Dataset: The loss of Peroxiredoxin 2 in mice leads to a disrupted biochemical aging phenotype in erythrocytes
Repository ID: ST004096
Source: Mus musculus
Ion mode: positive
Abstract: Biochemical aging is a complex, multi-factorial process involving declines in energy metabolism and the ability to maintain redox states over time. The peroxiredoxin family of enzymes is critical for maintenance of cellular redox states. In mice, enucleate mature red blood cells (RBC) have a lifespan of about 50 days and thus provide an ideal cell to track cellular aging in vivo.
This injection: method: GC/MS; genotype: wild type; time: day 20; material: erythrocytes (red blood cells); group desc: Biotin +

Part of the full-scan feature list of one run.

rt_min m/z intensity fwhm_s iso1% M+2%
9.56 139.1 2.7e5 1 - -
9.56 202.2 2.2e5 1 - -
9.56 200.2 1.7e5 1 - -
9.56 344.2 1.7e5 1 - -
9.56 130.1 1.6e5 1 - -
9.56 100.1 1.6e5 1 - -
9.56 132.1 1.5e5 2 - -
9.56 115.1 1.4e5 1 - -
9.56 230.2 1.2e5 1 25 15
9.56 209.1 1.2e5 3 - -
9.56 206.2 1.2e5 2 - -
9.56 76.0 1.0e5 2 - -
9.56 224.1 9.1e4 1 - -
9.56 329.3 8.6e4 2 - -
9.56 191.2 8.3e4 3 - -
9.56 260.2 6.6e4 2 - -
9.56 221.2 6.3e4 1 - -
9.56 117.1 6.1e4 1 - -
9.56 133.1 2.4e5 1 19 14
9.56 59.1 2.3e5 1 - -
9.56 125.5 2.3e5 1 - -
9.56 131.0 2.1e5 1 - -
9.56 205.2 2.0e5 1 - -
9.56 301.2 1.6e5 1 - -
9.56 345.3 1.6e5 1 32 -
9.56 129.1 1.6e5 1 - -
9.56 113.1 1.4e5 1 - -
9.56 212.2 1.4e5 2 - -
9.56 71.3 1.2e5 1 - -
9.56 127.3 1.1e5 1 - -
9.56 154.1 1.1e5 1 - -
9.56 114.1 1.1e5 1 - -
9.56 172.1 1.1e5 1 - -
9.56 112.1 1.1e5 1 - -
9.56 215.3 1.0e5 2 - -
9.56 316.5 8.4e4 2 - -
9.56 96.3 8.4e4 2 - -
9.56 214.3 7.5e4 2 - -
9.56 419.3 7.3e4 1 - -
9.56 302.2 7.2e4 1 - -
9.56 144.2 5.9e4 2 - -
9.57 72.1 1.8e5 1 - -
9.57 138.5 8.1e4 2 - -
9.57 95.9 8.1e4 3 - -
9.57 58.2 7.1e4 1 - -
9.57 201.2 6.9e4 1 - -
9.59 77.2 1.3e5 2 - -
9.62 206.7 2.2e5 1 - -
9.62 146.8 2.0e5 2 - -
9.64 132.7 6.2e4 2 - -
9.64 74.3 6.4e4 3 - -
9.66 66.2 7.0e4 2 - -
9.66 96.0 6.2e4 2 - -
9.67 120.0 6.4e4 2 - -
9.71 281.1 9.6e4 9 - -
9.71 114.9 8.5e4 2 - -
9.71 66.5 7.1e4 2 - -
9.71 96.1 7.0e4 2 - -
9.71 159.0 2.5e5 2 14 -
9.71 101.1 1.1e5 2 - -
9.71 112.1 1.1e5 2 - -
9.71 142.3 9.2e4 2 - -
9.71 135.1 7.5e4 2 - -
9.71 170.3 6.2e4 2 - -
9.71 241.9 6.0e4 2 - -
9.72 54.2 2.4e5 2 - -
9.72 134.1 2.4e5 1 - -
9.72 58.1 2.3e5 1 - -
9.72 187.2 2.3e5 1 - -
9.72 185.2 2.2e5 1 18 -
9.72 286.2 2.2e5 1 17 -
9.72 127.7 2.1e5 1 - -
9.72 243.3 2.1e5 1 28 20
9.72 84.1 1.8e5 2 - -
9.72 89.2 1.7e5 2 - -
9.72 267.2 1.6e5 1 - -
9.72 171.2 1.5e5 1 - -
9.72 268.1 1.5e5 2 - -
9.72 104.8 1.4e5 1 - -
9.72 257.3 1.3e5 1 - -
9.72 53.2 1.2e5 1 - -
9.72 93.2 1.2e5 1 - -
9.72 98.8 1.1e5 1 - -
9.72 79.1 1.1e5 1 - -
9.72 111.0 1.1e5 2 - -
9.72 241.2 1.1e5 1 - -
9.72 199.1 1.1e5 1 - -
9.72 113.2 1.0e5 1 - -
9.72 82.1 1.0e5 1 - -
9.72 173.2 8.9e4 1 - -
9.72 86.2 8.8e4 1 - -
9.72 94.4 8.5e4 2 - -
9.72 109.1 8.4e4 1 - -
9.72 229.2 8.3e4 1 - -
9.72 265.2 7.3e4 1 - -
9.72 107.2 7.1e4 1 - -
9.72 111.5 6.8e4 2 - -
9.72 157.2 6.8e4 1 - -
9.72 88.2 6.7e4 2 - -
9.72 87.2 6.5e4 2 - -
9.72 121.3 6.3e4 1 - -
9.72 114.0 6.2e4 1 - -
9.72 100.2 5.9e4 2 - -
9.72 127.1 1.3e5 2 - -
9.72 99.2 1.2e5 1 - -
9.72 85.1 1.2e5 1 - -
9.72 60.1 1.1e5 1 - -
9.72 68.1 9.8e4 2 - -
9.72 268.7 9.6e4 2 - -
9.72 266.1 6.3e4 2 - -
9.72 125.3 6.2e4 1 - -
9.74 211.2 1.4e5 1 16 -
9.74 103.1 1.1e5 1 - -
9.74 387.1 7.0e4 1 - -
9.74 193.3 6.8e4 2 - -
9.74 283.4 6.1e4 2 - -
9.74 315.2 1.6e5 1 - -
9.74 148.1 1.0e5 3 - -
9.74 282.0 7.2e4 2 - -
9.74 298.2 7.1e4 2 - -
9.74 314.1 7.0e4 2 - -
9.74 241.2 6.8e4 1 - -
9.74 387.4 6.7e4 1 - -
9.74 145.4 6.5e4 1 - -
9.75 221.0 6.1e4 2 - -
9.75 148.9 7.4e4 2 - -
9.76 206.3 1.5e5 1 - -
9.78 72.3 7.6e4 2 - -
9.78 206.7 2.0e5 1 - -
9.78 281.2 1.0e5 1 - -
9.78 69.1 6.9e4 2 - -
9.79 217.2 5.9e4 1 - -
9.80 146.7 2.5e5 2 - -
9.80 314.7 7.9e4 2 - -
9.83 193.2 7.3e4 1 - -
9.83 254.1 2.1e5 2 - -
9.83 255.1 1.1e5 2 15 29
9.83 205.5 7.8e4 1 - -
9.83 346.3 7.6e4 2 - -
9.83 165.1 6.3e4 2 - -
9.83 195.2 6.2e4 2 - -
9.83 154.1 1.0e5 2 - -
9.83 269.2 8.6e4 2 - -
9.83 129.2 8.0e4 3 - -
9.83 117.2 7.6e4 1 - -
9.83 252.3 7.4e4 2 - -
9.84 245.1 2.6e5 1 - -
9.84 191.1 1.4e5 1 - -
9.84 131.1 9.1e4 2 - -
9.84 128.4 9.0e4 3 - -
9.84 203.2 8.6e4 1 - -
9.84 188.2 7.8e4 1 - -
9.84 56.1 7.0e4 1 - -
9.84 128.1 1.6e5 2 - -
9.84 126.4 8.1e4 1 - -
9.84 218.2 7.1e4 1 - -
9.84 228.1 7.0e4 1 - -
9.84 76.0 6.9e4 2 - -
9.84 227.2 6.4e4 1 - -
9.84 115.1 6.2e4 1 - -
9.85 217.2 1.0e5 1 - -
9.85 127.6 9.4e4 1 - -
9.85 211.1 7.7e4 2 - -
9.85 225.2 7.1e4 2 - -
9.85 100.0 6.8e4 2 - -
9.85 369.1 6.0e4 1 - -
9.85 229.3 5.9e4 1 - -
9.85 299.2 2.0e5 3 - -
9.85 300.3 1.2e5 2 - -
9.85 148.9 8.5e4 3 - -
9.85 206.6 1.7e5 1 - -
9.85 72.1 1.3e5 3 - -
9.86 132.7 8.7e4 3 - -
9.86 443.2 9.8e4 2 31 -
9.86 129.0 9.0e4 2 - -
9.87 315.2 2.3e5 4 35 17
9.87 298.7 1.1e5 2 - -
9.88 224.5 6.1e4 1 - -
9.90 281.0 8.7e4 3 - -
9.91 193.2 6.0e4 2 - -
9.93 72.4 8.4e4 3 - -
9.93 120.1 6.4e4 2 - -
9.95 191.1 9.2e4 1 - -
9.96 96.0 6.2e4 3 - -
9.97 237.1 6.8e4 1 19 -
9.98 312.0 1.0e5 1 23 -
9.98 76.0 7.8e4 1 - -
9.99 146.8 2.4e5 4 - -
10.00 205.3 8.0e4 1 - -
10.02 191.5 7.1e4 2 - -
10.02 415.0 6.0e4 1 15 -
10.02 297.7 1.8e5 2 - -
10.02 459.1 1.7e5 1 33 14
10.02 317.2 1.5e5 1 - -
10.02 341.2 1.3e5 1 - -
10.02 70.0 1.3e5 2 - -
10.02 143.1 1.3e5 1 - -
10.02 303.0 1.2e5 2 - -
10.02 202.6 1.1e5 2 - -
10.02 193.1 9.0e4 1 - -
10.02 204.2 7.5e4 2 - -
10.02 328.7 7.4e4 1 - -
10.02 283.2 6.5e4 1 - -
10.02 240.2 6.3e4 1 - -
10.02 313.8 6.2e4 2 - -
10.02 156.3 6.1e4 1 - -
10.02 296.4 6.1e4 1 - -
10.03 99.1 2.7e5 2 - -
10.03 212.1 2.3e5 1 - -
10.03 116.2 2.2e5 2 - -
10.03 203.2 2.0e5 1 - -
10.03 209.2 1.8e5 1 - -
10.03 298.2 1.8e5 1 - -
10.03 134.1 1.8e5 1 - -
10.03 160.1 1.7e5 2 - -
10.03 126.1 1.6e5 1 - -
10.03 328.2 1.6e5 1 - -
10.03 238.1 1.6e5 1 18 -
10.03 214.3 1.6e5 1 - -
10.03 213.1 1.5e5 1 - -
10.03 223.0 1.5e5 1 - -
10.03 297.3 1.4e5 1 - -
10.03 129.1 1.3e5 1 - -
10.03 163.2 1.2e5 1 - -
10.03 176.2 1.2e5 1 - -
10.03 196.1 1.2e5 1 - -
10.03 144.0 1.2e5 1 - -
10.03 55.1 1.1e5 2 - -
10.03 205.2 1.1e5 1 - -
10.03 222.4 1.0e5 2 - -
10.03 194.2 9.9e4 1 - -
10.03 61.0 9.7e4 1 - -
10.03 128.0 9.6e4 1 - -
10.03 195.2 9.4e4 1 - -
10.03 159.2 9.2e4 1 - -
10.03 161.1 8.3e4 1 - -
10.03 314.2 7.9e4 2 - -
10.03 135.0 7.8e4 1 - -
10.03 150.1 7.6e4 1 - -
10.03 115.2 7.5e4 2 - -
10.03 105.0 7.3e4 1 - -
10.03 56.3 6.6e4 2 - -
10.03 78.1 6.5e4 1 - -
10.03 342.1 6.1e4 2 - -
10.03 89.1 2.5e5 1 - -
10.03 58.1 2.5e5 1 - -
10.03 71.1 2.3e5 2 - -
10.03 91.1 2.2e5 1 10 -
10.03 191.1 2.2e5 2 23 -
10.03 117.1 2.1e5 1 - -
10.03 86.0 2.1e5 1 - -
10.03 145.0 2.0e5 1 - -
10.03 102.1 1.9e5 1 - -
10.03 57.1 1.8e5 1 - -
10.03 208.2 1.6e5 7 - -
10.03 114.8 1.5e5 2 - -
10.03 190.2 1.4e5 1 - -
10.03 90.2 1.4e5 1 - -
10.03 281.1 1.2e5 5 - -
10.03 60.0 1.1e5 1 - -
10.03 162.8 1.0e5 1 - -
10.03 63.1 9.6e4 1 - -
10.03 222.0 9.4e4 1 - -
10.03 189.2 9.2e4 2 - -
10.03 119.0 8.9e4 1 - -
10.03 329.3 8.0e4 1 - -
10.03 174.2 7.5e4 1 - -
10.03 65.2 7.4e4 1 - -
10.03 93.0 7.3e4 3 - -
10.03 330.2 6.7e4 1 - -
10.03 175.1 6.7e4 1 - -
10.03 137.1 6.5e4 2 - -
10.03 95.1 6.5e4 1 - -
10.03 64.2 6.4e4 2 - -
10.03 69.0 6.2e4 1 - -
10.03 85.2 5.9e4 1 - -
10.04 145.5 2.1e5 3 - -
10.04 66.1 1.1e5 1 - -
10.04 158.2 7.0e4 1 - -
10.04 193.9 6.3e4 5 - -
10.04 154.1 5.9e4 1 - -
10.07 217.2 1.4e5 1 - -
10.07 280.3 1.1e5 3 - -
10.07 216.7 1.0e5 1 - -
10.07 280.8 7.5e4 2 - -
10.07 131.1 7.1e4 2 - -
10.08 204.4 6.1e4 2 - -
10.08 148.6 6.4e4 2 - -
10.10 148.1 7.2e4 4 - -
10.10 205.2 5.9e4 2 - -
10.10 146.7 2.1e5 1 - -
10.10 209.1 8.2e4 3 - -
10.11 257.2 2.6e5 1 23 -
10.11 229.2 1.4e5 1 23 8
10.11 74.1 1.3e5 2 - -
10.11 241.1 1.2e5 1 - -
10.11 271.3 6.6e4 1 15 -
10.11 361.1 7.9e4 2 - -
10.12 175.2 8.0e4 1 - -
10.12 265.1 6.0e4 2 - -
10.12 174.2 2.5e5 1 - -
10.12 72.5 2.4e5 2 - -
10.12 200.2 8.6e4 1 - -
10.12 59.1 6.6e4 2 - -
10.12 140.6 6.5e4 1 - -
10.12 176.1 6.1e4 1 - -
10.14 149.1 6.2e4 1 - -
10.14 193.1 5.9e4 4 - -
10.16 206.2 9.1e4 3 - -
10.16 157.3 8.7e4 1 - -
10.16 142.2 7.2e4 1 - -
10.17 157.0 9.0e4 1 - -
10.18 96.1 8.5e4 3 - -
10.19 72.1 8.6e4 2 - -
10.21 205.8 6.7e4 1 - -
10.21 132.5 5.9e4 1 - -
10.22 299.3 6.3e4 2 - -
10.24 148.0 7.0e4 2 - -
10.24 191.1 1.2e5 4 - -
10.24 216.1 6.3e4 2 - -
10.24 133.0 5.9e4 3 - -
10.26 217.3 1.5e5 2 - -
10.27 72.3 8.8e4 2 - -
10.29 209.1 9.3e4 2 - -
10.29 149.2 7.4e4 1 15 -
10.30 221.2 6.7e4 2 - -
10.32 299.2 6.8e4 2 - -
10.32 146.2 6.6e4 2 - -
10.32 217.2 7.8e4 1 - -
10.32 149.1 6.4e4 1 - -
10.33 75.0 2.5e5 1 - -
10.33 206.4 1.3e5 4 - -
10.33 116.7 1.2e5 2 - -
10.33 131.0 6.7e4 2 - -
10.33 69.1 6.6e4 3 - -
10.33 117.1 1.4e5 1 - -
10.33 285.3 1.1e5 1 - -
10.33 74.1 8.9e4 2 - -
10.33 129.2 8.2e4 1 - -
10.33 132.3 7.2e4 2 - -
10.33 55.1 6.7e4 1 - -
10.33 286.3 6.1e4 1 - -
10.34 77.0 1.2e5 2 - -
10.36 96.0 6.6e4 3 - -
10.36 281.2 9.8e4 3 - -
10.37 206.4 9.2e4 2 - -
10.38 148.2 6.7e4 5 - -
10.39 96.1 8.2e4 2 - -
10.39 299.3 5.9e4 2 - -
10.41 156.1 1.0e5 1 18 -
10.41 133.0 7.6e4 2 - -
10.41 327.2 1.6e5 1 28 20
10.41 405.1 1.1e5 1 41 -
10.42 156.6 8.2e4 1 - -
10.42 326.7 5.9e4 2 - -
10.42 209.1 1.0e5 4 - -
10.43 206.5 1.1e5 4 - -
10.44 146.4 1.3e5 2 - -
10.44 149.1 9.8e4 2 - -
10.45 264.3 8.5e4 1 - -
10.46 281.0 9.3e4 1 - -
10.46 72.2 6.4e4 2 - -
10.47 74.5 9.1e4 2 - -
10.47 96.1 6.8e4 4 - -
10.47 77.3 6.5e4 2 - -
10.48 65.9 7.3e4 2 - -
10.49 146.6 1.4e5 2 - -
10.50 428.3 1.0e5 1 - -
10.51 518.3 1.9e5 1 37 -
10.51 188.2 2.1e5 1 16 -
10.51 71.8 1.5e5 2 - -
10.51 217.3 7.3e4 1 24 -
10.51 189.1 6.6e4 2 - -
10.51 100.1 6.4e4 1 - -
10.51 132.7 6.6e4 4 - -
10.52 282.1 6.3e4 1 - -
10.55 202.7 1.2e5 2 - -
10.55 131.1 8.0e4 2 - -
10.55 93.1 6.0e4 1 - -
10.56 129.1 2.7e5 1 - -
10.56 189.1 2.3e5 1 - -
10.56 146.0 1.1e5 2 - -
10.56 103.1 1.1e5 1 - -
10.56 133.1 1.0e5 1 - -
10.56 231.2 8.2e4 2 - -
10.56 89.1 7.5e4 1 - -
10.56 190.4 1.9e5 1 - -
10.56 117.1 1.4e5 1 13 -
10.57 96.2 7.0e4 3 - -
10.59 149.1 6.9e4 1 - -
10.60 65.1 1.7e5 1 - -
10.60 79.2 1.4e5 1 - -
10.60 104.2 1.1e5 1 - -
10.60 67.1 7.1e4 1 - -
10.60 148.3 6.8e4 1 - -
10.60 68.3 6.6e4 2 - -
10.61 105.1 2.7e5 1 - -
10.61 55.2 2.7e5 1 - -
10.61 71.1 2.2e5 1 - -
10.61 78.0 2.0e5 1 - -
